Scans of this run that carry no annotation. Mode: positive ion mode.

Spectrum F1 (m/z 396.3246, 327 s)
396.326;100  124.045;4  304.080;4  86.062;4  163.037;4  383.264;4  213.091;4  231.034;4  295.997;4  351.167;4

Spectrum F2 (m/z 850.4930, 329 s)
850.494;100  850.700;1

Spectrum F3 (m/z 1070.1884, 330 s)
1070.188;100  377.158;66  563.217;58  110.069;54  159.091;38  448.195;38  429.301;33  147.043;27  884.472;26  420.196;24

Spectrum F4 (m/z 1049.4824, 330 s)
1049.481;100  429.300;11  273.125;7  411.284;6  430.303;6  884.470;4  147.045;3  661.314;3  188.073;3  344.168;3

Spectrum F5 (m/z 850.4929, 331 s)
850.491;100  147.043;6  323.114;4  293.101;3  177.057;3  221.101;3  249.101;3  818.556;3  111.040;3  130.048;2

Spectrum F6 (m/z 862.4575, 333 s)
862.455;100  147.045;3  129.101;3  293.102;2  716.901;2  231.105;2  266.091;2  453.119;2  239.177;2  485.275;2

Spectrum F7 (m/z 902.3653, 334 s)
514.195;100  468.185;63  136.074;40  188.070;37  515.194;30  900.494;25  496.187;25  209.092;23  262.115;21  450.175;21

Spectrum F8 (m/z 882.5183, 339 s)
882.515;100  880.486;12  260.247;9  147.045;9  148.082;8  412.325;8  129.051;7  293.101;7  84.088;7  117.075;7

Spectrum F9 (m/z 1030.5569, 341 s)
1030.557;100  147.042;4  1028.535;2  293.101;2  399.346;2  148.047;2  110.071;2  253.193;2  294.107;1  323.108;1

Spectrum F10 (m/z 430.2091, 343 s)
222.113;100  123.043;89  165.053;22  137.059;15  223.116;13  293.182;12  133.100;12  110.078;10  124.045;9  112.113;9

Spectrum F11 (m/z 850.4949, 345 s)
850.496;100  848.476;1

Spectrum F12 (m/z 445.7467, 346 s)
398.341;100  399.345;34  445.748;26  400.348;6  129.055;4  85.029;3  98.097;3  219.018;2  261.028;2  234.987;2

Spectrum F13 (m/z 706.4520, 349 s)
706.452;100  704.440;1

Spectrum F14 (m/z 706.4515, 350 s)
706.452;100  704.429;1

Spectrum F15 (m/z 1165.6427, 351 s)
852.509;100  853.513;52  854.514;13  855.517;3  852.422;2  147.044;2  852.373;2  853.146;2  870.498;2  79.061;2

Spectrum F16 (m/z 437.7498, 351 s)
398.342;100  399.346;34  400.350;12  437.747;12  98.097;11  129.052;10  85.030;7  83.048;4  157.045;4  98.977;4

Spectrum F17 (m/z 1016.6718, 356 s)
159.090;100  130.064;70  1016.673;68  298.102;63  183.149;51  175.106;48  187.070;42  367.125;41  227.064;34  413.134;34

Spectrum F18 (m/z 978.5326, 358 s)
227.103;100  978.536;84  807.444;41  326.168;39  245.112;28  396.220;26  298.176;25  316.189;24  314.169;23  283.139;22

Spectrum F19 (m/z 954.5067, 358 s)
954.498;100  129.106;13  910.494;12  213.075;12  101.109;11  129.056;11  147.038;11  412.275;11  357.083;10  911.504;10

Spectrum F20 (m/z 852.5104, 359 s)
852.508;100  850.492;3

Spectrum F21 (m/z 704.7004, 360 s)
283.703;100  86.098;92  245.140;88  357.203;83  598.359;75  658.015;74  417.216;72  129.104;71  198.140;71  492.728;71

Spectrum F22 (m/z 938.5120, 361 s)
938.513;100  894.519;5  895.522;2  189.076;1  380.331;1  896.526;1  398.343;1

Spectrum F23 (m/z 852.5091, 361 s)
852.509;100  850.494;4  147.045;1

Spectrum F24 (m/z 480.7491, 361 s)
398.341;100  399.343;32  129.053;27  480.749;20  255.048;18  400.345;14  111.043;11  458.758;9  380.331;7  426.335;7

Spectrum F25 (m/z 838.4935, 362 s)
838.493;100  387.112;1  386.118;1  835.881;1  337.107;1  147.040;1  163.070;1  98.071;1  348.115;1  782.949;1

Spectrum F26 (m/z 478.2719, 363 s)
398.339;100  399.344;36  83.054;20  136.075;19  428.155;19  201.004;18  86.074;16  135.089;16  129.054;16  213.157;16

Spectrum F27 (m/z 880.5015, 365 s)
880.503;100  91.057;14  253.198;12  261.119;12  622.030;10  877.491;10  199.059;10  111.046;9  856.428;9  193.081;8

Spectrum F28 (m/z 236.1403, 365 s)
142.122;100  136.051;43  124.111;16  120.086;11  129.069;10  138.052;10  151.078;10  107.084;10  184.115;10  98.987;10

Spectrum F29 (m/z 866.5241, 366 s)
866.525;100  864.503;16  120.083;4  116.069;3  86.099;3  136.075;3  829.779;3  187.145;3  146.068;3  159.081;3

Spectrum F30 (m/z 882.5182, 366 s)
882.519;100  880.503;8  293.102;2  371.199;1  674.008;1  145.044;1  107.052;1  86.098;1  147.071;1  145.070;1

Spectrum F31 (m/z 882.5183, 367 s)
882.520;100  880.499;18  215.136;7  249.040;6  147.045;6  866.998;5  876.003;5  132.081;5  145.114;5  867.529;5

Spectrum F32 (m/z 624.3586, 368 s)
622.028;100  540.004;14  477.988;6  558.016;5  475.993;5  393.968;4  455.987;3  413.976;3  289.944;3  541.009;3

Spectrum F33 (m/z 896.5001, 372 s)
896.499;100  143.122;8  894.517;7  187.111;4  185.095;4  111.049;4  147.043;4  205.125;4  622.042;4  873.945;4

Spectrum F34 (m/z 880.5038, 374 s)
880.504;100  842.163;3  493.687;3  129.060;3  774.360;3  796.555;3  116.072;3  187.152;2  129.098;2  145.053;2

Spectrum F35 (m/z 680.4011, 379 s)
185.165;100  357.250;75  213.159;58  622.024;43  226.152;37  260.198;32  129.103;24  358.250;21  186.163;18  201.123;17

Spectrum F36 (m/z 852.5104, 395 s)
852.506;100  159.088;8  237.126;7  120.077;7  116.070;7  263.136;7  217.137;7  101.073;6  117.075;6  265.112;6

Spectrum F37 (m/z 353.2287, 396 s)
353.229;100  351.217;15  334.177;10  119.086;9  110.101;8  158.123;8  230.147;8  163.042;7  230.074;7  211.060;7

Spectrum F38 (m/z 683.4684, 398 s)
353.228;100  622.027;46  354.234;34  623.022;15  351.211;14  355.237;11  369.217;8  390.798;8  539.998;7  125.101;7

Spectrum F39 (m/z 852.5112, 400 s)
852.509;100  136.073;7  120.076;5  184.088;5  187.144;5  443.245;4  418.032;4  850.508;4  116.071;4  612.631;4

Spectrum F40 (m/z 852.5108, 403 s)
852.507;100  120.080;10  850.485;5  217.143;4  116.072;4  251.198;4  822.778;4  257.194;4  183.008;3  275.052;3

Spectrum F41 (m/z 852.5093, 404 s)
852.509;100  644.007;6  116.070;5  215.134;5  293.100;5  507.359;5  224.121;5  559.785;5  478.722;5  457.345;4

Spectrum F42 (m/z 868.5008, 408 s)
868.505;100  169.107;22  129.107;22  120.078;18  87.072;18  102.053;14  835.137;14  680.388;14  119.051;13  606.176;13

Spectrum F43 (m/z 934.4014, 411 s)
317.065;100  116.070;36  318.069;24  479.118;21  187.148;16  237.122;16  771.204;15  282.188;12  443.232;11  266.127;10

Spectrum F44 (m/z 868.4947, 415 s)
868.506;100  116.072;16  866.474;14  205.139;11  353.225;10  624.047;10  185.090;10  398.135;10  431.849;10  371.162;10

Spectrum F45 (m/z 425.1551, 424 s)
425.154;100  204.027;14  119.053;12  136.073;11  84.085;11  91.055;10  95.085;10  143.030;10  145.020;9  168.141;9

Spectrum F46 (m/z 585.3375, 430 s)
216.122;100  371.218;24  217.127;24  159.063;22  585.333;15  123.115;12  176.091;9  558.013;7  102.090;7  162.101;6

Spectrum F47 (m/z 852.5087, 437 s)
852.504;100  150.897;11  147.044;10  143.123;9  227.056;9  101.069;7  826.917;7  162.053;7  351.141;7  481.227;7

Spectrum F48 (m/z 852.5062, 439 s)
852.508;100  850.510;13  168.990;12  365.100;11  159.095;10  585.919;10  120.082;10  379.428;10  390.817;10  123.114;10

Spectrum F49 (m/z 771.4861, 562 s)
771.483;100  135.099;9  261.097;7  308.842;7  484.232;7  251.939;6  208.060;6  241.879;6  292.232;6  314.987;6

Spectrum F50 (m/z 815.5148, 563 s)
815.515;100  116.072;7  322.812;6  141.998;5  292.243;5  667.309;4  248.214;4  610.413;4  586.880;4  444.836;4

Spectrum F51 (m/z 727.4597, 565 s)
727.458;100  104.072;8  622.022;5  378.228;4  620.970;3  379.652;3  706.541;3  274.225;3  712.695;3  139.063;3

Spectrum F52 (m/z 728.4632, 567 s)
728.460;100  128.002;19  148.048;16  313.197;16  472.128;16  482.960;16  200.782;15  323.109;15  376.876;15  134.999;14

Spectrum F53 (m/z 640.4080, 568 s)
640.410;100  184.104;5  638.001;4  138.052;4  139.138;4  449.841;3  471.130;3  112.046;3  633.614;3  367.162;3

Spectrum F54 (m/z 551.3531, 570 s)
551.355;100  465.246;3  133.084;3  155.068;3  155.978;3  215.098;3  156.953;3  186.081;3  314.235;3  223.000;3

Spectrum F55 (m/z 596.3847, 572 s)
596.380;100  216.103;20  111.040;20  239.027;15  243.130;15  594.309;14  371.169;14  291.736;13  297.960;13  361.904;12

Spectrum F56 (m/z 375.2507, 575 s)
375.250;100  156.988;10  149.968;10  217.221;8  334.102;8  209.088;8  208.935;7  139.890;7  157.986;7  203.028;7

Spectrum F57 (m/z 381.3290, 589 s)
381.331;100  363.315;19  346.270;18  365.297;17  109.102;16  145.041;16  146.041;12  111.033;12  127.032;12  119.958;11

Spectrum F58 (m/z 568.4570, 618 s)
368.350;100  568.453;58  311.298;36  123.119;30  369.357;22  370.357;21  124.122;17  102.093;14  312.385;13  328.320;12

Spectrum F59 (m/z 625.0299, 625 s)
622.029;100  623.032;42  540.005;17  477.991;6  558.017;5  541.009;5  393.970;4  455.988;4  475.994;4  289.943;3

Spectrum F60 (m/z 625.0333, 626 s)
622.028;100  623.031;34  540.006;16  558.016;8  477.989;6  541.009;6  475.995;5  393.970;4  455.987;3  415.971;3

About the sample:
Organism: Solanum tuberosum
Instrument: maXis Impact
This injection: treatment: raw (unprocessed); material: potato tuber; flesh color: Purple; method: C18 reversed-phase, positive polarity, maXis Impact; strain: Purple Majesty
Project: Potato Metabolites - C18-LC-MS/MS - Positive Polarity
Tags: Potato metabolites
